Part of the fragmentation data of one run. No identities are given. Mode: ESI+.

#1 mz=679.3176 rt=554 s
283.2634 (2), 284.2661 (2), 337.1052 (55), 338.1114 (12), 339.1118 (2), 365.1360 (100), 366.1399 (14), 367.1435 (7), 384.1503 (2), 439.1935 (2), 663.4488 (6), 664.4555 (2), 676.6132 (5), 677.5054 (3)

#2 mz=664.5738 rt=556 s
173.1509 (77), 231.1918 (49), 269.2457 (48), 283.2591 (52), 321.1037 (51), 337.1023 (51), 365.1402 (54), 485.3576 (52), 655.9990 (100), 656.4869 (49), 658.4625 (93), 661.4632 (48), 661.5237 (52), 662.5880 (70)

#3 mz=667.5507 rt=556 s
133.0937 (14), 167.1105 (15), 173.1561 (23), 175.1288 (21), 328.2707 (13), 359.2239 (17), 655.9951 (17), 659.4679 (13), 660.4301 (14), 664.5106 (100), 665.0139 (77), 665.3087 (16), 665.5151 (32), 667.5524 (25)

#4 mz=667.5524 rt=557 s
115.1107 (15), 173.1512 (26), 175.1346 (12), 269.7171 (11), 289.2320 (10), 655.9955 (13), 656.4922 (17), 658.4724 (16), 659.4656 (9), 664.5081 (100), 665.0101 (72), 665.5090 (67), 665.5768 (11), 666.0215 (12)

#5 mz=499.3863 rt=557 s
150.1037 (81), 175.0208 (81), 185.1213 (74), 235.1676 (65), 261.1096 (74), 275.1195 (71), 347.0298 (71), 367.3501 (74), 458.3968 (77), 480.4107 (74), 490.8586 (81), 496.5134 (65), 497.3201 (74), 497.4049 (100)

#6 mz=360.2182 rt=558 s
82.0625 (2), 104.0143 (2), 105.0332 (26), 106.0349 (3), 107.9657 (2), 162.0446 (2), 163.0751 (100), 164.0793 (10), 165.0807 (3), 189.0511 (2), 215.1413 (2), 307.1994 (2), 358.2575 (1)

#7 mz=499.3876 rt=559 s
127.0767 (58), 175.0173 (66), 182.9634 (63), 202.1017 (58), 203.1290 (71), 222.1324 (63), 243.9410 (61), 283.1986 (58), 297.2741 (74), 324.1299 (61), 351.3509 (63), 373.2231 (63), 429.3207 (100), 444.1209 (58)

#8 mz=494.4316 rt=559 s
105.0351 (12), 119.0880 (7), 121.0314 (7), 141.1738 (9), 163.0750 (53), 168.0292 (8), 283.1786 (8), 297.2775 (100), 298.2839 (12), 299.2990 (7), 307.1889 (8), 449.3800 (11), 475.4097 (8), 480.3997 (7)

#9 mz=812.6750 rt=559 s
115.1136 (10), 117.0925 (11), 337.1049 (52), 338.1059 (14), 365.1357 (85), 366.1389 (28), 499.3378 (100), 500.3413 (24), 809.6107 (48), 809.6913 (14), 810.1136 (64), 810.5440 (10), 810.6149 (43), 811.1217 (9)

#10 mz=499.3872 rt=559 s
105.0349 (49), 107.9670 (95), 133.0814 (56), 163.0801 (54), 171.0975 (54), 195.1026 (54), 275.2814 (54), 297.2884 (61), 299.2805 (93), 306.9941 (66), 311.1609 (56), 315.1748 (56), 365.1435 (100), 455.8084 (51)

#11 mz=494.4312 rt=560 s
105.0337 (11), 141.1101 (4), 149.0593 (9), 163.0751 (55), 164.0786 (7), 191.9273 (5), 243.2151 (5), 243.9475 (4), 297.2141 (5), 297.2798 (100), 298.2795 (16), 311.2948 (9), 429.3418 (6), 492.4145 (6)

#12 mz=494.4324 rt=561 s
105.0331 (24), 106.0399 (5), 136.0452 (5), 163.0753 (52), 164.0774 (15), 165.0811 (6), 167.0454 (5), 205.1890 (6), 211.1560 (9), 237.0959 (6), 297.2780 (100), 298.2815 (31), 311.2923 (6), 451.3640 (6)

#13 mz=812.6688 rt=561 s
115.1122 (10), 117.0917 (8), 173.1517 (20), 174.1556 (9), 337.1029 (48), 365.1379 (26), 371.2354 (9), 499.3386 (100), 500.3441 (28), 501.3406 (11), 809.6126 (72), 810.1136 (74), 810.6157 (54), 811.1199 (22)

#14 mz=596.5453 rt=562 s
101.0629 (11), 107.0867 (16), 134.1041 (11), 139.1150 (11), 183.1224 (12), 195.1014 (23), 251.1980 (12), 259.1682 (11), 277.1800 (23), 278.1917 (14), 283.1501 (15), 295.1917 (30), 297.2049 (12), 411.3621 (100)

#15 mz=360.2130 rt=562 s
97.8585 (2), 105.0330 (55), 106.0339 (3), 132.9828 (2), 141.1173 (2), 162.2069 (2), 162.9066 (2), 163.0360 (2), 163.0755 (100), 164.0777 (16), 165.0808 (2), 219.0644 (2), 275.1265 (2), 307.1859 (3)

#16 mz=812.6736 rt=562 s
115.1113 (9), 117.0910 (9), 173.1528 (24), 231.1949 (13), 337.1043 (11), 338.1084 (9), 347.2859 (9), 365.1409 (12), 499.3399 (50), 500.3383 (21), 809.6158 (69), 810.1135 (100), 810.6138 (60), 811.1179 (24)

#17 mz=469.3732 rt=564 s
166.0891 (66), 172.0038 (50), 189.0131 (58), 207.1017 (95), 237.2244 (60), 239.2284 (71), 240.1550 (53), 261.1148 (100), 329.1697 (50), 330.1702 (47), 337.1045 (87), 422.3583 (53), 453.3813 (45), 455.2271 (53)

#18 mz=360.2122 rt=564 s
105.0330 (47), 106.0379 (3), 149.0618 (2), 150.9773 (2), 163.0756 (100), 163.1833 (2), 164.0775 (20), 169.1214 (2), 192.9534 (2), 226.1184 (2), 295.2089 (2), 307.1928 (2), 343.1482 (3)

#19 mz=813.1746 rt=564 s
115.0737 (4), 115.1146 (4), 173.1530 (7), 231.1976 (4), 233.1677 (5), 365.1358 (100), 366.1407 (28), 367.1412 (5), 469.3274 (4), 809.6130 (15), 810.1208 (27), 810.6165 (26), 811.1167 (6), 811.4763 (5)

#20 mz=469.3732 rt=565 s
140.9827 (76), 144.1067 (72), 151.1142 (100), 169.0879 (83), 175.0251 (93), 188.1067 (97), 221.1352 (86), 239.1443 (86), 247.1412 (69), 329.1703 (69), 354.8374 (69), 384.9768 (79), 401.1063 (83), 427.1571 (86)

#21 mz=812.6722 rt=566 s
115.1124 (12), 118.0986 (7), 173.1541 (14), 174.1553 (5), 283.2689 (5), 290.2354 (6), 365.1375 (25), 445.3127 (5), 601.4167 (7), 808.6996 (9), 809.6138 (100), 810.1164 (51), 810.6192 (53), 811.1212 (17)

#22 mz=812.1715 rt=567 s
115.1091 (18), 117.0893 (16), 173.1526 (23), 214.1540 (6), 231.1946 (13), 283.2590 (20), 284.2674 (7), 371.2321 (6), 801.0812 (9), 808.6866 (10), 809.6141 (91), 809.7640 (7), 810.1160 (100), 810.6158 (38)

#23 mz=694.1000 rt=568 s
117.0931 (60), 173.1531 (63), 229.1151 (40), 231.1917 (37), 255.2316 (100), 261.1501 (42), 281.2424 (72), 328.2707 (43), 381.1085 (37), 645.9679 (40), 685.5295 (49), 692.2762 (45), 692.4872 (38), 692.5405 (51)

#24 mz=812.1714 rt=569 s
115.1107 (15), 117.0895 (13), 173.1525 (31), 231.1925 (10), 233.1739 (13), 283.2633 (13), 284.2636 (10), 327.7630 (7), 365.1313 (10), 503.3559 (9), 808.6932 (8), 809.6151 (88), 810.1169 (100), 810.6188 (64)

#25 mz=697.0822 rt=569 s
115.1121 (19), 173.1537 (14), 306.6807 (12), 309.2741 (17), 371.2325 (14), 427.3048 (15), 666.9356 (13), 685.0112 (17), 687.5029 (17), 693.5264 (52), 694.0328 (100), 694.5345 (49), 695.0369 (51), 697.0751 (12)

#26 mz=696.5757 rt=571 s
115.1128 (9), 117.0900 (6), 173.1515 (10), 309.2743 (5), 353.0785 (6), 369.2602 (7), 405.3222 (5), 685.0148 (6), 685.5295 (7), 686.0223 (5), 693.5292 (100), 694.0308 (96), 694.5303 (41), 695.0338 (17)

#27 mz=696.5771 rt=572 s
115.1116 (6), 117.0911 (4), 173.1512 (11), 175.1337 (4), 272.1960 (3), 327.7595 (4), 685.0163 (7), 685.5150 (7), 686.0173 (3), 687.5029 (6), 693.5295 (84), 694.0309 (100), 694.5312 (33), 695.0307 (13)

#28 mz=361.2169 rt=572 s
84.0649 (2), 105.0333 (22), 106.0379 (4), 108.0827 (2), 112.8703 (2), 129.9960 (2), 162.9014 (2), 163.0758 (100), 164.0789 (17), 164.1014 (2), 165.0798 (4), 221.1113 (2), 250.1885 (2), 321.1122 (3)

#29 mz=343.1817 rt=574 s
105.0339 (18), 106.0397 (5), 107.9692 (6), 123.9406 (5), 163.0754 (100), 164.0782 (16), 179.1114 (4), 193.1634 (5), 257.9214 (4), 261.1150 (5), 287.1680 (5), 300.0422 (4), 305.1403 (4), 315.1440 (5)

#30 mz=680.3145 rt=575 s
115.1156 (2), 255.2285 (2), 337.1049 (42), 338.1061 (6), 339.1099 (3), 365.1365 (100), 366.1383 (18), 367.1428 (3), 551.3336 (2), 663.4385 (2), 677.0141 (2), 677.5256 (3), 678.4534 (3), 678.5021 (3)

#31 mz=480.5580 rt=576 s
95.0466 (20), 95.0854 (20), 116.1020 (21), 123.9430 (20), 141.1133 (100), 198.1584 (21), 241.1452 (21), 256.2609 (26), 267.1642 (23), 329.3020 (20), 333.1486 (22), 335.7522 (29), 383.3244 (27), 463.4029 (22)

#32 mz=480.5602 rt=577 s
123.1185 (28), 141.1132 (100), 199.1982 (23), 212.2496 (25), 228.2294 (53), 242.2797 (23), 243.2897 (31), 243.9402 (42), 247.2412 (26), 256.2610 (69), 286.2959 (25), 337.1149 (32), 349.8213 (25), 435.3710 (38)

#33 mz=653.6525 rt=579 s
95.0835 (5), 133.0631 (3), 226.9205 (3), 256.2341 (3), 277.2148 (3), 307.2677 (4), 309.2839 (5), 315.7620 (3), 337.1039 (100), 338.1065 (26), 338.1501 (5), 339.1090 (12), 365.1374 (3), 634.5798 (4)

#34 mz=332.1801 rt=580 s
105.0339 (28), 106.0382 (4), 109.0981 (4), 149.0196 (3), 149.0597 (100), 150.0661 (13), 151.0631 (4), 193.1580 (4), 197.9795 (3), 231.1031 (3), 263.1819 (3), 286.8885 (3), 295.1840 (3), 317.2090 (3)

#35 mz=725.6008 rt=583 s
115.1120 (20), 117.0910 (10), 173.1537 (15), 269.7126 (8), 327.7701 (8), 337.1056 (10), 381.1027 (10), 382.1131 (10), 714.0344 (12), 714.5393 (10), 722.5526 (93), 723.0500 (100), 723.5569 (43), 724.0554 (30)

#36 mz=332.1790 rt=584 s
82.1094 (3), 105.0339 (37), 106.0343 (3), 107.9670 (3), 135.0821 (3), 149.0596 (100), 150.0624 (16), 181.1259 (3), 267.1509 (3), 295.1882 (3), 296.2242 (3)

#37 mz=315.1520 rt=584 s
105.0340 (14), 106.0376 (6), 107.9660 (5), 123.0831 (6), 128.1055 (7), 135.1144 (6), 142.1228 (6), 149.0593 (100), 150.0626 (19), 183.1034 (7), 191.1814 (7), 211.0345 (5), 223.1291 (6), 233.0564 (5)

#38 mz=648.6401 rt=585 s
190.9753 (4), 255.2321 (19), 257.2287 (4), 282.2426 (4), 309.2764 (7), 311.1353 (5), 325.3088 (5), 337.1047 (100), 338.1110 (22), 359.2252 (4), 366.2916 (4), 367.1103 (5), 638.9975 (4), 645.5012 (6)

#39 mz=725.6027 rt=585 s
115.1111 (5), 116.1190 (5), 117.0903 (10), 173.1534 (13), 175.1353 (5), 233.1758 (6), 337.1047 (5), 714.0420 (6), 714.5404 (7), 715.0295 (4), 722.5499 (100), 723.0508 (70), 723.5509 (48), 724.0519 (17)

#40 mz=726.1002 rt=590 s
115.1099 (16), 116.1154 (6), 117.0906 (11), 173.1536 (14), 231.1926 (6), 233.1736 (7), 337.1043 (6), 714.5483 (8), 715.0459 (7), 722.5487 (60), 723.0514 (100), 723.5524 (49), 724.0544 (21), 724.5570 (11)

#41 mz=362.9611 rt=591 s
85.8684 (10), 105.0343 (23), 106.0378 (11), 140.0658 (11), 141.1102 (9), 158.9676 (20), 163.0747 (100), 164.0766 (63), 165.0811 (10), 226.9486 (18), 239.0932 (10), 334.1146 (11), 356.8401 (11), 360.3719 (9)

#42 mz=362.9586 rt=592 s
90.9778 (12), 105.0367 (9), 149.0584 (8), 150.0627 (10), 158.9631 (14), 163.0758 (100), 164.0803 (32), 185.0433 (9), 210.0827 (10), 226.9476 (15), 243.0995 (17), 296.0809 (8), 319.7922 (9), 361.1427 (10)

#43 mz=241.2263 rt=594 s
105.0333 (79), 123.1183 (100), 162.9854 (63), 163.0780 (61), 173.1349 (61), 178.0115 (55), 178.9412 (61), 183.8767 (61), 199.9371 (61), 202.1078 (66), 215.0630 (53), 222.9278 (55), 225.0615 (63), 234.9607 (66)

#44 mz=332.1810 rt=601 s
105.0442 (24), 106.0460 (5), 149.0735 (100), 150.0754 (22), 151.0847 (4), 192.9360 (5), 201.9772 (5), 220.9288 (4), 241.2115 (4), 254.9307 (5), 308.1292 (4), 328.9331 (5), 330.1568 (4)

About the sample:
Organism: Homo sapiens
Acquired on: maXis
Material: skin swab
Data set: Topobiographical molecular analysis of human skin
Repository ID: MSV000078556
